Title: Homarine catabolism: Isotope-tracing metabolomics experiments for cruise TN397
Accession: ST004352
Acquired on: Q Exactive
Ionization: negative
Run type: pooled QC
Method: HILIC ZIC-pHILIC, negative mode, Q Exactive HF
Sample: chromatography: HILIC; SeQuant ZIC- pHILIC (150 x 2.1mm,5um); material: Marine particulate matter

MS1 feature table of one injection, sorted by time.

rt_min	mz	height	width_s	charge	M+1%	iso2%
13.99	162.0778	8.6e4	9	-	-	-
13.99	148.0620	8.6e4	6	-	-	-
13.99	213.0887	8.3e4	6	-	-	-
13.99	101.0345	8.2e4	18	-	-	-
13.99	146.0544	7.9e4	8	-	-	-
13.99	149.0542	7.2e4	15	-	-	-
13.99	142.0402	7.0e4	17	-	-	-
13.99	228.0888	6.7e4	39	-	-	-
13.99	178.0616	6.6e4	8	-	-	-
13.99	230.1047	6.5e4	9	-	-	-
13.99	151.0505	6.5e4	41	-	-	-
13.99	115.0503	6.3e4	7	-	-	-
13.99	176.0823	6.2e4	37	-	-	-
13.99	147.0555	5.9e4	18	-	-	-
13.99	154.0613	5.8e4	35	-	-	-
13.99	158.0352	5.6e4	19	-	-	-
13.99	177.0412	5.5e4	10	-	-	-
13.99	96.0444	5.3e4	19	-	-	-
13.99	123.0302	5.1e4	21	-	-	-
13.99	93.0276	5.1e4	16	-	-	-
13.99	93.0194	5.0e4	19	-	-	-
13.99	201.0889	4.7e4	6	-	-	-
13.99	211.0735	4.6e4	35	-	-	-
14.01	76.9868	4.3e5	10	-	-	-
14.01	184.0623	1.1e5	6	-	-	-
14.01	190.0730	1.1e5	32	-	-	-
14.01	98.0349	1.1e5	10	-	-	-
14.01	117.0198	9.9e4	6	-	-	-
14.01	120.0193	9.9e4	11	-	-	-
14.01	92.0131	7.6e4	9	-	-	-
14.01	196.0625	7.5e4	17	-	-	-
14.01	126.0300	6.8e4	6	-	-	-
14.01	79.0290	6.7e4	34	-	-	-
14.01	205.0727	6.3e4	11	-	-	-
14.01	159.0304	6.0e4	33	-	-	-
14.01	169.0513	5.9e4	12	-	-	-
14.01	158.0716	5.9e4	35	-	-	-
14.01	188.0937	5.7e4	17	-	-	-
14.01	125.0711	5.7e4	21	-	-	-
14.01	165.0406	5.5e4	61	-	-	-
14.01	180.0772	5.1e4	15	-	-	-
14.01	158.0546	4.7e4	11	-	-	-
14.01	137.0540	4.5e4	14	-	-	-
14.01	241.0845	4.2e4	14	-	-	-
14.02	135.0554	1.5e5	11	-	-	-
14.02	104.0243	1.1e5	17	-	-	-
14.02	94.0400	6.8e4	21	-	-	-
14.02	108.0444	5.6e4	18	-	-	-
14.02	162.0302	4.8e4	11	-	-	-
14.04	119.0353	5.7e4	17	-	-	-
14.04	191.9751	5.1e4	30	-	-	-
14.06	61.1153	2.3e5	23	-	-	-
14.06	61.0360	8.4e4	18	-	-	-
14.06	132.0293	4.6e4	12	-	-	-
14.06	107.0604	4.3e4	15	-	-	-
14.06	176.0571	4.3e4	13	-	-	-
14.07	76.9902	2.3e5	52	-	-	-
14.07	137.0460	7.8e4	23	-	-	-
14.07	96.9837	4.3e4	25	-	-	-
14.09	61.0269	8.7e4	8	-	-	-
14.09	174.0667	8.4e4	12	-	-	-
14.09	143.0354	7.5e4	16	-	-	-
14.09	147.0303	7.4e4	17	-	-	-
14.09	199.0620	5.9e4	17	-	-	-
14.09	121.0591	4.9e4	20	-	-	-
14.09	155.0455	4.2e4	7	-	-	-
14.10	176.0460	6.7e4	15	-	-	-
14.10	193.0727	6.2e4	17	-	-	-
14.10	237.0893	5.0e4	12	-	-	-
14.10	85.0396	4.6e4	18	-	-	-
14.10	123.0383	4.5e4	11	-	-	-
14.12	93.0176	4.3e4	8	-	-	-
14.13	112.0142	5.5e4	44	-	-	-
14.15	132.9834	3.8e5	117	-	-	-
14.15	156.9423	6.1e4	38	-	-	-
14.15	192.9719	5.2e4	28	-	-	-
14.15	188.9539	4.5e4	10	-	-	-
14.16	135.0384	4.4e4	6	-	-	-
14.16	149.0348	4.3e4	10	-	-	-
14.18	206.9521	9.6e4	38	-	-	-
14.18	61.0369	6.0e4	6	-	-	-
14.18	143.0705	4.7e4	7	-	-	-
14.19	61.0016	2.4e5	5	-	-	-
14.19	117.0448	5.9e4	38	-	-	-
14.21	61.0268	9.6e4	23	-	-	-
14.24	151.0617	9.0e4	19	-	-	-
14.26	129.0911	1.6e5	33	-	-	-
14.27	168.9806	1.1e5	10	-	-	-
14.27	259.0226	7.8e4	18	-	-	-
14.27	94.0368	4.2e4	36	-	-	-
14.29	190.9743	1.1e5	69	-	-	-
14.29	214.0803	9.1e4	19	-	-	-
14.29	91.0389	5.9e4	28	-	-	-
14.30	61.0431	6.0e4	12	-	-	-
14.30	135.0191	5.9e4	33	-	-	-
14.30	141.0659	4.5e4	10	-	-	-
14.32	200.9860	6.8e4	8	-	-	-
14.32	256.9466	4.4e4	11	-	-	-
14.35	122.0349	4.3e5	8	-	-	-
14.35	148.9610	2.3e5	81	1	17	-
14.35	143.0354	6.5e4	14	-	-	-
14.35	94.0399	5.5e4	15	-	-	-
14.36	144.9745	4.5e4	12	-	-	-
14.38	100.0393	1.2e5	19	-	-	-
14.38	223.0458	9.4e4	7	-	-	-
14.38	80.0242	5.8e4	25	-	-	-
14.41	116.0788	4.4e4	24	-	-	-
14.43	157.0114	5.9e4	26	-	-	-
14.44	88.0029	1.2e5	221	-	-	-
14.44	204.0886	5.2e4	12	-	-	-
14.44	121.0590	4.4e4	10	-	-	-
14.46	116.0343	5.1e4	16	-	-	-
14.46	103.0291	4.2e4	7	-	-	-
14.49	75.9934	2.0e5	119	-	-	-
14.50	76.9902	2.4e5	8	-	-	-
14.53	126.0299	4.7e4	25	-	-	-
14.58	118.9409	3.3e5	5	-	-	-
14.59	99.0189	4.1e5	41	-	-	-
14.59	137.0347	2.5e5	5	-	-	-
14.61	158.0075	3.5e5	223	-	-	-
14.64	89.0233	2.8e5	6	-	-	-
14.65	407.8889	4.0e5	6	-	-	-
14.65	124.9540	4.0e5	15	-	-	-
14.65	314.8752	3.7e5	7	-	-	-
14.67	294.8910	4.4e5	7	-	-	-
14.69	124.0062	4.6e5	12	-	-	-
14.70	81.9520	4.3e5	9	-	-	-
14.72	84.0080	4.2e5	19	-	-	-
14.72	89.0136	3.5e5	25	-	-	-
14.72	158.0075	3.5e5	6	-	-	-
14.73	101.0597	4.3e5	62	-	-	-
14.75	143.1069	3.9e5	81	-	-	-
14.76	138.0663	3.3e5	18	-	-	-
14.81	76.0028	3.8e5	13	-	-	-
14.81	115.0390	2.6e5	13	-	-	-
14.81	226.8827	2.5e5	11	-	-	-
14.84	69.0082	4.1e5	29	-	-	-
14.86	249.9767	3.8e5	146	-	-	-
14.87	61.1153	4.4e5	23	-	-	-
14.89	125.0346	2.9e5	35	-	-	-
14.89	133.0398	1.9e5	6	-	-	-
14.90	113.0346	2.5e5	10	-	-	-
14.90	114.0186	2.3e5	48	-	-	-
14.90	134.0714	2.1e5	30	-	-	-
14.92	121.0285	3.8e5	526	-	-	-
14.93	61.0360	1.8e5	17	-	-	-
14.93	138.0187	1.8e5	13	-	-	-
14.95	118.9410	4.5e5	14	-	-	-
14.95	110.0430	2.0e5	22	-	-	-
14.97	84.0272	1.3e5	8	-	-	-
14.98	140.0456	2.1e5	22	-	-	-
15.00	72.0079	1.7e5	13	-	-	-
15.01	154.9647	1.6e5	10	-	-	-
15.03	100.0393	1.6e5	38	-	-	-
15.03	249.9703	1.0e5	57	-	-	-
15.03	154.0614	8.8e4	24	-	-	-
15.05	157.0114	9.1e4	14	-	-	-
15.05	116.0343	8.6e4	26	-	-	-
15.06	112.9982	2.2e5	35	-	-	-
15.06	164.0822	1.1e5	5	-	-	-
15.08	92.0494	1.6e5	47	-	-	-
15.08	112.0142	7.6e4	13	-	-	-
15.09	123.0189	1.7e5	26	-	-	-
15.09	103.9978	9.6e4	7	-	-	-
15.09	95.0603	7.7e4	24	-	-	-
15.09	121.0590	5.4e4	49	-	-	-
15.12	93.0194	7.1e4	7	-	-	-
15.14	119.0241	2.3e5	32	-	-	-
15.14	156.0559	1.0e5	23	-	-	-
15.14	119.0353	8.7e4	26	-	-	-
15.14	143.0354	6.8e4	25	-	-	-
15.14	85.0396	5.4e4	11	-	-	-
15.16	191.0192	2.6e5	12	-	-	-
15.16	210.0592	1.5e5	26	-	-	-
15.16	128.9669	1.4e5	8	-	-	-
15.16	169.0513	7.6e4	16	-	-	-
15.16	117.0448	7.4e4	22	-	-	-
15.17	174.0666	1.2e5	20	-	-	-
15.17	142.0401	1.0e5	13	-	-	-
15.17	137.0460	9.9e4	27	-	-	-
15.17	158.0716	9.4e4	16	-	-	-
15.17	205.0729	6.4e4	24	-	-	-
15.17	141.0660	5.7e4	19	-	-	-
15.17	176.9321	5.5e4	18	-	-	-
15.17	172.0509	5.4e4	28	-	-	-
15.17	115.0027	4.5e4	31	-	-	-
15.19	184.9757	1.3e5	8	-	-	-
15.19	72.9919	1.3e5	31	-	-	-
15.19	80.0242	7.1e4	16	-	-	-
15.19	176.0571	6.1e4	16	-	-	-
15.19	214.0775	5.8e4	8	-	-	-
15.19	126.0187	5.4e4	8	-	-	-
15.19	109.0508	4.3e4	6	-	-	-
15.20	96.0080	1.6e5	44	-	-	-
15.20	132.0194	9.7e4	22	-	-	-
15.20	237.0892	7.1e4	20	-	-	-
15.20	155.0454	5.6e4	17	-	-	-
15.20	141.0297	4.6e4	11	-	-	-
15.22	186.0780	3.5e5	20	-	-	-
15.22	189.0777	3.2e5	22	-	-	-
15.22	177.0776	2.7e5	23	-	-	-
15.22	149.0460	2.6e5	24	-	-	-
15.22	172.0622	2.5e5	27	-	-	-
15.22	144.0559	2.5e5	23	-	-	-
15.22	146.0715	2.3e5	23	-	-	-
15.22	96.0556	2.2e5	26	-	-	-
15.22	160.0509	2.2e5	23	-	-	-
15.22	202.0731	2.1e5	15	-	-	-
15.22	152.0457	2.1e5	15	-	-	-
15.22	173.0462	2.0e5	23	-	-	-
15.22	146.0351	1.9e5	24	-	-	-
15.22	187.0620	1.8e5	26	-	-	-
15.22	166.0615	1.8e5	10	-	-	-
15.22	119.0604	1.6e5	15	-	-	-
15.22	108.0386	1.6e5	14	-	-	-
15.22	184.0623	1.6e5	11	-	-	-
15.22	139.0504	1.5e5	23	-	-	-
15.22	201.0778	1.5e5	13	-	-	-
15.22	165.0775	1.4e5	18	-	-	-
15.22	150.0300	1.4e5	11	-	-	-
15.22	133.0591	1.2e5	23	-	-	-
15.22	117.0198	1.2e5	9	-	-	-
15.22	135.0667	1.1e5	27	-	-	-
15.22	178.0616	1.0e5	22	-	-	-
15.22	196.0624	1.0e5	16	-	-	-
15.22	151.0617	9.9e4	25	-	-	-
15.22	162.0778	9.7e4	25	-	-	-
15.22	94.0399	9.4e4	22	-	-	-
15.22	170.0465	9.0e4	5	-	-	-
15.22	179.0569	8.8e4	23	-	-	-
15.22	159.0304	8.8e4	21	-	-	-
15.22	203.0933	8.5e4	23	-	-	-
15.22	96.0192	8.1e4	21	-	-	-
15.22	93.0447	8.1e4	17	-	-	-
15.22	174.0779	7.8e4	26	-	-	-
15.22	228.0890	7.7e4	23	-	-	-
15.22	115.0138	7.3e4	32	-	-	-
15.22	243.0999	7.3e4	11	-	-	-
15.22	135.0191	7.0e4	17	-	-	-
15.22	162.0302	6.9e4	20	-	-	-
15.22	199.0735	6.6e4	20	-	-	-
15.22	211.0735	6.5e4	18	-	-	-
15.22	204.0887	5.7e4	18	-	-	-
15.22	123.0667	5.0e4	6	-	-	-
15.22	182.0467	5.0e4	11	-	-	-
15.22	111.0077	4.4e4	9	-	-	-
15.23	108.0556	2.0e5	29	-	-	-
15.23	133.0398	1.9e5	15	-	-	-
15.23	161.0461	1.9e5	21	-	-	-
15.23	198.0781	1.8e5	23	-	-	-
15.23	190.0729	1.7e5	11	-	-	-
15.23	164.0458	1.5e5	25	-	-	-
15.23	216.0889	1.4e5	26	-	-	-
15.23	138.0300	1.4e5	22	-	-	-
15.23	135.0303	1.4e5	20	-	-	-
15.23	185.0827	1.3e5	14	-	-	-
15.23	120.0193	1.3e5	27	-	-	-
15.23	161.0825	1.2e5	15	-	-	-
15.23	110.0236	1.2e5	18	-	-	-
15.23	200.0574	1.1e5	17	-	-	-
15.23	115.0291	9.5e4	20	-	-	-
15.23	147.0303	9.0e4	23	-	-	-
15.23	188.0574	8.8e4	22	-	-	-
15.23	126.0299	7.0e4	19	-	-	-
15.23	180.0772	6.5e4	20	-	-	-
15.23	239.1052	6.2e4	17	-	-	-
15.23	155.0355	5.8e4	29	-	-	-
15.23	85.0032	5.8e4	9	-	-	-
15.23	172.0702	5.7e4	6	-	-	-
15.23	199.0620	5.5e4	29	-	-	-
15.23	108.0444	5.3e4	20	-	-	-
15.23	127.0139	4.7e4	16	-	-	-
15.25	191.0569	8.2e4	24	-	-	-
15.25	102.0185	5.8e4	7	-	-	-
15.25	137.0710	5.2e4	5	-	-	-
15.25	197.0829	5.0e4	8	-	-	-
15.25	149.0348	5.0e4	19	-	-	-
15.25	187.0734	4.8e4	14	-	-	-
15.25	103.0390	4.7e4	27	-	-	-
15.25	218.1046	4.6e4	13	-	-	-
15.26	152.0345	4.8e4	13	-	-	-
15.28	114.0550	6.3e4	16	-	-	-
15.30	135.0554	1.8e5	31	-	-	-
15.30	96.0444	7.7e4	19	-	-	-
15.30	211.9121	5.0e4	18	-	-	-
15.30	108.0323	4.6e4	16	-	-	-
15.31	61.0014	3.3e5	12	-	-	-
15.31	61.0359	1.1e5	21	-	-	-
15.33	212.2357	4.5e4	10	-	-	-
15.33	149.0824	4.5e4	8	-	-	-
15.34	193.0727	9.4e4	25	-	-	-
15.34	191.0933	8.4e4	22	-	-	-
15.34	194.9054	4.7e4	24	-	-	-
15.34	160.0701	4.7e4	10	-	-	-
15.34	187.0814	4.2e4	8	-	-	-
15.36	160.0621	1.4e5	30	-	-	-
15.36	200.0938	1.1e5	11	-	-	-
15.36	165.0406	5.1e4	25	-	-	-
15.36	148.0621	5.0e4	14	-	-	-
15.36	82.0480	4.3e4	5	-	-	-
15.38	185.0461	5.0e4	22	-	-	-
15.38	237.1244	4.3e4	25	-	-	-
15.39	214.0814	9.1e4	5	-	-	-
15.39	122.0713	6.7e4	23	-	-	-
15.39	135.0384	6.7e4	11	-	-	-
15.39	141.0297	4.3e4	5	-	-	-
15.44	205.1595	5.7e4	34	-	-	-
15.47	189.0404	5.3e4	9	-	-	-
15.49	61.9967	4.6e5	5	-	-	-
15.50	210.9079	7.6e4	32	-	-	-
15.50	227.0576	5.7e4	10	-	-	-
15.52	61.0267	8.0e4	7	-	-	-
15.53	93.0334	4.6e5	38	1	6	-
15.53	92.9588	8.1e4	66	-	-	-
15.55	61.0174	3.2e5	6	-	-	-
15.57	166.0536	1.6e5	220	-	-	-
15.57	180.0774	6.3e4	9	-	-	-
15.57	102.0549	6.2e4	92	-	-	-
15.57	173.0086	4.5e4	9	-	-	-
15.58	176.0459	4.6e4	50	-	-	-
15.60	194.9302	8.6e4	31	-	-	-
15.60	228.0698	5.3e4	18	-	-	-
15.60	113.0234	5.0e4	24	-	-	-
15.63	188.0937	4.8e4	15	-	-	-
15.64	115.0503	5.4e4	10	-	-	-
15.64	143.0705	4.5e4	15	-	-	-
15.64	88.0393	4.4e4	21	-	-	-
15.69	61.0016	2.7e5	6	-	-	-
15.71	175.0242	2.0e5	14	-	-	-
15.72	61.0270	9.6e4	23	-	-	-
15.72	149.9619	4.7e4	12	-	-	-
15.76	122.0349	3.5e5	7	-	-	-
15.77	61.1154	2.5e5	7	-	-	-
15.77	214.0805	8.1e4	23	-	-	-
15.79	84.0444	4.4e4	19	-	-	-
15.80	76.9902	2.6e5	64	-	-	-
15.80	169.0513	4.9e4	16	-	-	-
15.80	230.1047	4.2e4	5	-	-	-
15.82	117.0200	5.2e4	7	-	-	-
15.82	61.0431	4.4e4	11	-	-	-
15.85	234.8721	6.1e4	23	-	-	-
15.85	176.0572	5.7e4	10	-	-	-
15.85	239.8713	4.2e4	11	-	-	-
15.87	238.8700	8.0e4	19	-	-	-
15.87	115.0502	4.4e4	4	-	-	-
15.88	237.8710	8.0e4	14	-	-	-
15.90	240.8708	1.1e5	17	-	-	-
15.99	122.0348	4.4e5	4	-	-	-
15.99	137.0540	4.4e4	10	-	-	-
15.99	176.0823	4.4e4	12	-	-	-
16.02	61.9960	4.4e5	7	-	-	-
16.02	76.9868	4.1e5	4	-	-	-
16.02	237.1243	4.9e4	34	-	-	-
16.04	143.0705	4.2e4	7	-	-	-
16.06	149.9619	4.5e4	11	-	-	-
16.07	61.0011	3.3e5	18	-	-	-
16.07	107.0369	7.6e4	5	-	-	-
16.07	115.0026	5.3e4	26	-	-	-
16.09	122.0349	3.7e5	7	-	-	-
16.09	179.0568	4.5e4	17	-	-	-
16.09	96.0192	4.3e4	13	-	-	-
16.09	97.0032	4.2e4	17	-	-	-
16.13	150.9586	5.1e4	49	-	-	-
16.13	211.9117	4.4e4	11	-	-	-
16.15	200.0574	4.7e4	30	-	-	-
16.15	108.0444	4.4e4	13	-	-	-
16.15	113.0233	4.3e4	9	-	-	-
16.16	203.0934	4.6e4	23	-	-	-
16.16	188.9540	4.3e4	31	-	-	-
16.18	76.9869	2.6e5	5	-	-	-
16.18	61.0270	8.0e4	15	-	-	-
16.18	79.0290	6.3e4	41	-	-	-
16.18	180.0773	5.2e4	20	-	-	-
16.18	85.0396	4.3e4	29	-	-	-
16.20	227.0577	4.2e4	5	-	-	-
16.23	99.0440	4.3e4	29	-	-	-
16.24	256.9466	6.2e4	20	-	-	-
16.24	125.0711	4.6e4	19	-	-	-
16.26	61.0431	5.1e4	14	-	-	-
16.26	118.9409	4.6e4	7	-	-	-
16.29	61.0026	1.7e5	5	-	-	-
16.31	61.0175	4.7e5	7	-	-	-
16.31	80.0242	5.1e4	42	-	-	-
16.32	122.0349	3.6e5	4	-	-	-
16.32	208.9496	6.1e4	14	-	-	-
16.34	61.1153	2.4e5	6	-	-	-
16.34	94.9920	4.4e4	16	-	-	-
16.35	61.0011	2.7e5	4	-	-	-
16.37	134.9809	1.2e5	48	-	-	-
16.37	214.0809	9.5e4	21	-	-	-
16.37	93.0447	6.7e4	29	-	-	-
16.37	96.0444	4.5e4	51	-	-	-
16.37	149.0348	4.3e4	8	-	-	-
16.41	84.0443	4.6e4	30	-	-	-
16.43	76.9902	2.4e5	18	-	-	-
16.43	211.9118	5.3e4	15	-	-	-
16.43	248.7663	4.5e4	12	-	-	-
16.45	148.0620	4.5e4	25	-	-	-
16.46	122.0349	4.0e5	19	-	-	-
16.46	158.0715	5.0e4	6	-	-	-
